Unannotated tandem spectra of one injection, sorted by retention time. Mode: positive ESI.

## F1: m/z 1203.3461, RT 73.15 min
429.201 100
1172.658 79
355.118 74
430.197 52
1173.716 46
504.219 34
951.557 33
280.901 33
503.103 33
1186.246 30
356.184 28
1184.814 22
341.974 20
1112.634 17
267.166 17
415.165 16
948.011 16
1176.954 15
1085.972 14
341.131 13
340.031 12
902.842 11
775.748 11
1156.978 11
282.068 10
665.048 10
446.916 9
1149.844 9

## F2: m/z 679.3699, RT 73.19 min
661.578 100
662.457 83
619.733 24
479.493 20
623.586 16
453.206 15
426.762 14
621.522 12
365.439 11
628.609 11
671.253 10
539.580 10
423.442 10
542.036 10
626.621 10
469.480 9
501.604 8
603.424 8
299.926 7
634.521 6
509.948 6
225.259 6
553.436 6
670.486 6
611.694 6
471.492 6
579.596 6
569.804 6

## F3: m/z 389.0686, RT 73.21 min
371.148 100
372.300 55
277.195 10
361.410 10
193.229 9
195.041 9
151.114 8
328.107 8
346.131 7
136.891 7
333.182 7
212.820 7
263.232 7
340.281 6
369.439 6
297.301 6
289.781 6
275.104 6
123.010 5
344.260 5
306.247 5
220.154 5
239.137 5
329.348 5
291.291 5
368.286 4
301.222 4
168.992 4

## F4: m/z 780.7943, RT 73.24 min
509.492 100
507.600 57
535.519 50
521.528 39
763.763 34
762.906 27
523.583 25
537.634 25
311.286 18
479.554 16
745.754 15
495.520 14
493.533 12
339.383 12
563.644 11
549.660 11
395.457 11
423.415 10
367.407 9
283.290 7
465.536 6
437.521 5
733.703 4
325.277 4
510.361 3
711.037 3
744.674 2
721.502 2

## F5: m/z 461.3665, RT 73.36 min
303.175 100
289.192 93
141.049 74
155.111 69
307.140 60
85.084 35
321.236 32
443.498 20
113.154 9
149.017 8
166.970 6
453.049 3
415.312 3
417.231 3
379.463 3
265.267 3
287.281 3
444.345 3
139.989 3
192.801 3
426.389 3
419.327 3
320.323 3
425.327 3
387.397 2
307.964 2
178.103 2
403.298 2

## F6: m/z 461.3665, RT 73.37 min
289.134 100
303.150 84
141.108 74
155.065 54
307.212 47
99.079 41
321.226 36
85.094 29
443.394 24
149.024 14
83.043 8
444.256 4
345.190 3
209.042 3
330.396 3
427.511 2
387.237 2
293.186 2
167.124 2
351.329 2
404.716 2
411.325 2
131.093 2
377.304 2
287.256 2
141.998 2
401.962 2
291.166 2

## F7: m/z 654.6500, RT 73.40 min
451.460 100
423.401 68
269.242 36
637.436 36
241.137 35
437.461 28
479.510 25
395.368 20
465.466 15
283.242 10
636.702 10
255.309 9
213.197 9
311.334 9
381.465 8
367.415 8
507.561 6
227.146 6
325.349 6
353.299 5
339.413 5
635.844 4
452.432 3
598.316 3
535.580 3
599.409 2
595.050 2
215.219 2

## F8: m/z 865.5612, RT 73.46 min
491.517 100
339.887 18
847.869 13
848.515 11
847.176 7
592.659 6
319.257 4
838.046 4
375.390 4
805.574 4
566.739 4
508.498 4
333.282 4
289.302 3
492.246 3
564.871 3
594.712 3
578.567 3
565.608 3
823.786 3
291.183 3
361.330 3
552.580 3
591.732 2
609.988 2
597.629 2
580.508 2
809.327 2

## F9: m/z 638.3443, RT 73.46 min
582.251 100
526.188 28
393.090 11
581.248 10
525.186 10
394.094 9
337.027 4
470.127 3
97.102 3
338.031 3
109.102 2
147.118 2
311.298 2
111.118 2
469.117 1
378.185 1
529.144 1
132.985 1
579.129 1
185.834 1
131.112 1
240.036 1
95.086 1
296.191 1
275.961 1
201.057 1
165.140 1
338.384 1

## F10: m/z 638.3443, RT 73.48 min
582.303 100
621.467 17
581.317 16
620.773 10
619.614 4
526.230 4
583.290 3
622.409 2
580.661 2
525.412 1

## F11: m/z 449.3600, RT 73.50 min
291.114 100
290.155 89
142.078 82
141.060 79
431.372 57
289.135 52
309.161 40
449.364 29
308.219 28
99.122 15
143.182 11
100.076 8
307.187 7
432.421 7
149.006 6
363.121 5
291.842 5
389.316 4
267.281 4
393.220 4
281.349 4
377.342 3
391.204 3
101.100 3
151.008 3
406.494 3
339.279 3
271.168 3

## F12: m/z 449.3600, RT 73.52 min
290.148 100
291.142 93
141.178 89
142.103 74
309.283 49
308.175 48
431.528 43
85.104 42
289.184 36
143.179 33
99.134 25
430.901 25
86.094 16
307.228 16
432.330 15
389.393 12
100.121 11
150.012 7
393.283 5
123.163 5
149.053 5
179.085 5
403.441 5
347.395 5
207.225 5
365.176 5
395.405 4
151.069 4

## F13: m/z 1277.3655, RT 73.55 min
1242.152 100
1218.169 72
355.161 71
1260.525 55
1261.944 49
369.127 37
1026.348 35
356.296 34
451.360 32
486.134 31
1243.080 27
1247.586 27
1131.033 25
503.211 25
1024.636 23
640.697 23
325.233 22
977.246 22
935.569 22
803.573 21
1199.258 20
429.112 20
357.124 20
754.555 20
493.316 18
1245.666 18
1235.907 17
341.191 17

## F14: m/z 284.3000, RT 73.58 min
267.253 100
284.304 66
266.225 57
249.253 56
248.277 25
256.306 19
158.169 16
247.294 10
143.055 5
144.091 4
170.222 4
228.169 3
171.217 3
156.078 3
193.215 3
199.231 3
111.134 3
185.145 3
252.189 3
178.156 2
128.130 2
200.144 2
150.141 2
241.248 2
163.169 2
242.213 2
135.161 2
137.154 2

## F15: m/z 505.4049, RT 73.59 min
487.427 100
488.338 80
252.974 21
393.413 11
469.457 11
478.376 9
451.292 7
470.435 6
297.289 6
490.936 6
379.383 6
281.308 5
407.309 5
237.276 5
193.041 5
496.997 5
267.186 5
477.091 5
294.077 5
492.093 4
435.518 4
489.198 4
355.336 4
333.267 4
427.505 4
307.325 4
269.264 4
446.276 4

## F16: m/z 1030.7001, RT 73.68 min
935.559 100
995.613 56
965.601 53
1013.745 25
863.564 21
953.685 15
1013.098 15
821.631 14
881.716 14
1000.941 13
851.588 9
936.197 7
974.129 7
833.615 5
996.246 5
971.526 5
839.505 4
711.597 4
988.367 4
823.805 3
925.509 3
957.631 3
291.199 3
997.537 3
862.177 3
998.909 3
694.005 3
513.698 3

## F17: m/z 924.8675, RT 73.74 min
907.941 100
579.568 42
907.057 29
625.509 29
577.610 27
651.651 26
578.580 17
601.649 14
889.904 10
880.929 9
868.723 9
650.868 9
477.515 7
756.410 7
627.661 6
906.369 6
678.709 6
603.674 6
207.108 5
437.102 5
597.540 5
915.612 4
575.703 4
721.614 4
474.770 4
595.824 4
585.614 4
864.114 4

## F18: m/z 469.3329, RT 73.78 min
329.127 100
397.367 85
451.429 77
452.481 41
409.408 38
413.028 25
213.082 21
170.977 16
379.319 15
414.208 14
325.386 13
343.254 11
341.128 9
389.270 9
411.381 8
223.216 8
387.341 8

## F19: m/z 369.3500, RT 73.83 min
243.193 100
233.266 86
287.317 74
259.242 71
161.118 65
203.235 60
135.067 59
257.199 54
147.165 47
189.157 44
229.268 41
247.248 39
313.352 35
215.145 34
149.136 31
219.240 31
217.239 31
273.236 29
175.224 28
351.189 26
163.150 18
201.163 18
327.085 17
285.150 16
165.132 16
271.253 15
193.199 14
109.118 13

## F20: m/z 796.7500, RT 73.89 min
523.535 100
551.539 49
537.567 47
509.479 13
565.552 4
495.501 3
579.683 2
524.547 2
779.011 1
552.429 1

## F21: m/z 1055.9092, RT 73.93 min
1038.143 100
1037.334 60
996.885 47
803.496 46
802.536 42
551.202 33
994.327 32
996.053 28
607.469 25
571.530 25
849.812 23
1025.921 23
552.127 22
998.991 20
786.655 20
927.071 20
505.581 17
870.648 16
827.513 16
1040.235 15
753.750 15
420.185 14
283.047 14
647.483 14
872.850 14
915.503 14
805.708 14
864.372 14

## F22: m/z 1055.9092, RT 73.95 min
1038.031 100
803.980 43
1038.947 29
604.767 21
551.137 16
468.960 16
721.130 14
447.234 14
785.391 14
812.721 13
1021.187 13
745.657 13
1026.355 12
577.740 12
1012.103 12
477.312 12
825.028 11
635.693 10
788.842 10
769.320 9
412.388 9
1019.983 9
936.589 9
458.481 8
635.000 7
944.223 7
997.935 7
559.315 7

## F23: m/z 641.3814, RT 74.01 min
195.103 100
623.703 55
624.626 30
581.600 13
367.370 13
605.738 11
622.957 10
383.373 9
585.658 8
437.492 7
583.695 7
501.611 6
247.194 6
564.951 6
389.290 5
593.489 5
632.416 5
363.186 5
284.244 5
598.664 5
407.386 5
277.227 4
433.379 4
521.575 4
511.346 4
467.060 4
571.786 4
544.776 4

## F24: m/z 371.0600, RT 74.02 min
195.038 100
329.010 13
116.969 13
310.999 10
268.952 8
371.057 7
353.047 5
159.016 3
252.957 2
192.899 2
161.032 2
118.985 2
295.005 1
237.085 1

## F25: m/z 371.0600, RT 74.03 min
328.994 100
194.972 23
259.205 19
355.090 19
353.053 18
295.060 11
310.978 9
129.050 5
241.136 4
268.962 4
147.021 4
161.110 4
286.882 4
203.085 2
237.064 2
288.244 2
313.206 2
258.295 2
244.215 2
111.072 1
234.263 1
315.248 1
243.222 1
274.286 1
163.206 1
252.989 1

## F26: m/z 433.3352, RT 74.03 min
149.025 100
98.985 77
210.952 11
377.098 10
244.999 10
208.955 9
147.119 5
109.101 4
257.742 4
118.879 4
210.072 4
314.024 4
136.096 4
309.345 3

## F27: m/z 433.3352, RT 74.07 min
289.138 100
275.102 78
141.077 70
127.166 57
320.888 55
322.997 28
307.162 22
293.234 21
149.002 20
415.372 19
99.073 17
377.199 16
416.294 12
321.979 10
210.993 6
319.064 5
323.914 4
287.797 3
398.253 3
208.919 3
391.236 2
167.013 2
374.355 2
179.181 2
212.961 2
239.111 2
123.149 2
115.114 2

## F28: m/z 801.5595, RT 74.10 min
219.176 100
184.075 34
313.059 10
417.325 6
275.887 5
312.069 5
367.724 5
482.969 5
143.827 5
370.999 5
207.073 5
334.815 5
430.409 5
253.167 5
417.133 5
487.959 5
123.983 5
403.796 4
526.676 4
623.558 4
435.033 4
97.064 4

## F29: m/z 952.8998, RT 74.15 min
935.909 100
875.672 29
934.908 23
845.571 22
905.764 15
604.563 15
653.526 14
806.225 13
507.420 13
603.537 12
863.423 10
924.108 10
651.654 9
691.023 8
679.607 8
825.014 8
606.547 8
763.669 7
922.883 7
749.709 7
697.505 7
483.572 6
605.740 6
621.214 6
535.631 6
734.691 6
513.192 6
504.381 5

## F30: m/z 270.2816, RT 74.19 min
158.127 100
252.223 27
253.133 19
234.225 4
238.190 3
228.224 3
200.175 3
172.224 3
144.180 2
224.242 2
242.219 2
229.221 2
170.974 2
235.255 2
240.220 2
226.212 1
199.205 1
180.134 1
211.202 1
216.152 1
195.055 1

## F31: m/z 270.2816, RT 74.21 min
158.162 100
252.200 33
210.152 9
159.198 6
253.299 6
153.126 5
172.148 4
225.139 3
243.175 3
111.028 2
179.158 2
209.252 2
198.214 1
126.066 1
144.076 1
100.992 1
168.065 1
99.072 1
113.080 1
182.131 1
197.064 1
238.167 1

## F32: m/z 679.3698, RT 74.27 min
661.692 100
662.615 52
660.659 22
619.542 21
623.474 12
507.779 11
644.693 10
437.338 10
473.248 10
521.530 9
405.395 9
591.711 9
560.399 8
607.627 8
426.880 7
556.577 6
329.302 6
575.864 6
523.375 6
173.182 6
431.458 6
240.270 5
287.284 5
643.704 5
595.643 5
628.716 5
281.196 5
636.504 5

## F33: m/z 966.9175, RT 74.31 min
949.019 100
949.920 61
791.812 23
692.843 23
535.534 23
525.329 22
693.656 22
713.461 21
763.464 21
597.772 18
805.925 17
907.838 15
931.027 14
609.695 14
715.474 12
925.445 12
553.625 12
255.118 11
712.306 10
434.272 10
497.792 10
904.884 9
552.576 9
910.854 9
785.789 9
326.153 9
854.431 9
738.633 8

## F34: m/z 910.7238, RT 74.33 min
892.785 100
893.700 48
867.067 35
852.658 32
854.072 30
609.015 29
877.536 29
847.230 28
629.629 28
742.898 24
863.672 23
552.516 19
847.856 19
593.453 19
458.979 19
831.659 19
850.949 17
537.469 17
635.779 15
838.883 15
525.780 14
715.130 14
639.352 12
628.781 12
665.525 12
609.776 11
291.085 11
587.836 11

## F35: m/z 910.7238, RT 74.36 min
892.905 100
893.837 46
609.605 44
489.009 31
854.317 25
880.021 21
877.808 20
874.739 20
840.430 18
652.916 18
577.802 16
831.756 16
608.768 15
626.837 15
445.188 15
646.824 13
875.952 13
863.692 12
630.630 12
883.070 12
600.695 11
701.313 11
565.693 11
749.949 10
369.399 10
433.332 10
416.270 10
282.300 9

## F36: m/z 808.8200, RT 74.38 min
537.495 100
535.483 78
423.477 77
790.785 61
791.680 51
451.402 44
549.489 43
563.526 40
507.680 39
551.585 35
367.412 31
395.447 28
523.563 22
521.506 21
339.291 17
437.467 15
509.614 14
409.358 13
536.459 10
381.289 10
493.561 10
773.809 7
577.670 6
695.805 6
435.429 6
595.405 6
538.497 6
713.746 5

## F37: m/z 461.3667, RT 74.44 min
289.064 100
141.066 73
303.248 71
155.059 65
307.216 47
85.108 40
99.092 37
321.255 27
443.381 18
83.038 9
149.012 8
113.052 6
401.259 4
425.349 4
166.997 4
289.760 3
405.264 3
404.290 2
419.147 2
452.869 2
389.653 2
427.707 2
418.322 2
135.073 2
398.385 2
429.364 2
329.248 1
369.450 1

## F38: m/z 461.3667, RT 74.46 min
289.169 100
303.114 84
141.062 81
155.104 52
307.219 46
321.215 37
85.078 33
99.104 32
443.460 13
149.041 9
444.332 5
405.337 4
113.152 4
265.154 3
167.128 3
418.095 3
287.143 3
335.287 3
427.471 2
442.439 2
97.132 2
417.320 2
404.469 2
153.084 2
373.354 2
363.190 2
402.388 2
411.487 2

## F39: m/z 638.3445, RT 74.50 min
582.251 100
526.188 26
581.247 12
393.090 8
394.094 7
525.183 7
337.029 5
470.122 3
343.064 2
592.038 1
325.881 1
396.937 1
571.660 1
465.980 1
459.207 1

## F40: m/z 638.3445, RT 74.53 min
582.267 100
621.372 24
581.262 14
620.546 4
583.333 3
526.257 2
580.428 2
619.660 1
433.252 1

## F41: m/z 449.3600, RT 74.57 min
149.025 100
150.028 55
151.029 30
263.210 14
179.024 11
316.124 11
434.937 11
105.084 11
111.146 10
100.944 9

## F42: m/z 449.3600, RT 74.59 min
141.086 100
290.170 98
291.154 91
142.169 56
431.359 52
309.172 47
289.140 38
85.112 32
308.270 25
143.179 19
307.316 14
149.022 10
432.317 10
433.220 8
389.260 8
150.050 7
408.179 5
390.222 5
111.106 5
413.372 5
377.389 5
417.236 4
421.230 4
306.035 4
331.229 4
281.764 3
87.024 3
197.022 3

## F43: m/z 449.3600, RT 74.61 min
141.081 100
291.138 91
290.181 78
142.109 69
431.461 50
308.186 46
289.249 44
309.271 38
99.076 17
143.189 14
421.487 11
393.200 10
432.298 8
433.080 6
395.481 5
389.404 4
375.403 4
150.039 3
148.993 3
183.204 3
428.727 3
345.348 3
377.452 3
420.747 3
139.159 2
247.299 2
235.260 2
367.717 2

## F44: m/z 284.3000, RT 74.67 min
267.251 100
284.301 80
249.248 55
266.218 36
248.252 17
256.261 14
228.213 5
114.094 5
164.029 5
199.201 4
247.222 4
213.265 3
242.286 3
127.145 3
227.163 3
142.145 3
222.976 3
178.151 3
224.262 3
172.170 3
82.106 3
197.174 3
109.072 3
143.120 2
85.097 2
179.127 2
182.141 2
130.086 2

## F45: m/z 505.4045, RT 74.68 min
488.358 100
487.457 91
253.039 16
469.528 16
281.242 13
445.411 12
496.522 9
497.432 9
449.452 9
489.273 7
435.497 7
283.245 7
478.381 6
409.383 6
237.301 6
333.381 6
311.111 6
309.373 6
305.328 5
463.427 5
490.151 5
211.236 5
255.219 5
169.172 5
339.283 5
379.420 5
451.518 4
207.175 4

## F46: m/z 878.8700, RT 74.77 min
579.563 100
605.579 77
577.560 53
578.544 48
861.900 41
493.476 32
451.408 29
604.610 26
479.517 25
423.414 24
465.547 23
607.615 16
437.483 13
507.553 11
521.580 10
580.561 10
860.838 9
409.485 8
395.453 7
576.560 7
581.651 6
606.576 5
535.608 5
551.585 5
591.545 5
603.648 5
575.576 4
549.603 4

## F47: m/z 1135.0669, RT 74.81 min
861.862 100
833.839 53
889.917 12
1117.334 2
693.828 1
749.888 1

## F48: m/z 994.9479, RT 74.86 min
977.055 100
479.484 41
934.999 32
938.318 27
693.901 25
749.892 25
939.198 23
763.678 23
977.900 21
535.719 21
665.752 21
497.428 19
953.264 19
636.479 18
965.829 17
890.141 16
959.002 16
805.678 15
743.382 15
367.386 15
936.365 13
585.473 12
563.546 12
283.221 10
875.790 10
381.467 10
712.799 10
435.485 10

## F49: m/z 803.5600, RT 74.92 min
219.138 100
786.033 62
220.136 57
785.079 41
786.752 34
221.177 18
709.284 17
731.758 15
435.285 12
730.560 12
768.593 10
729.676 8
551.314 7
549.581 7
203.139 6
547.521 6
255.248 5
773.613 5
615.688 5
517.454 5
562.228 4
728.938 4
746.783 4
754.090 4
552.380 4
204.181 4
774.982 4
395.422 4

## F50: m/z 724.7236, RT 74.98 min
423.468 100
339.392 54
465.571 38
707.735 28
283.227 28
706.914 25
507.580 22
297.332 22
353.370 19
381.361 18
689.518 13
664.580 10
521.648 9
364.351 9
535.736 8
563.842 8
241.286 8
368.402 7
686.652 6
629.603 6
443.292 6
424.292 5
715.614 5
481.587 5
692.780 5
579.100 5
609.452 4
425.437 4

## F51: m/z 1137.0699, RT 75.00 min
863.851 100
862.850 75
835.899 55
834.867 37
891.933 17
862.073 14
1119.205 9
833.893 8
890.967 5
1118.163 3
1120.276 3
864.703 3
1101.078 2
1074.517 2
309.086 2
509.224 2
882.302 2
497.318 2
821.878 1
933.277 1
919.725 1
765.462 1
889.946 1
884.212 1
940.593 1
1076.204 1
605.586 1
926.771 1

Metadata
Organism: Mus musculus
MS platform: LTQ Orbitrap Velos
Preparation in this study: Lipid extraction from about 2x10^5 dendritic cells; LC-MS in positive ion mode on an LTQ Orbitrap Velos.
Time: 24 h
Treatment: mock inoculum
Material: dendritic cells
Method: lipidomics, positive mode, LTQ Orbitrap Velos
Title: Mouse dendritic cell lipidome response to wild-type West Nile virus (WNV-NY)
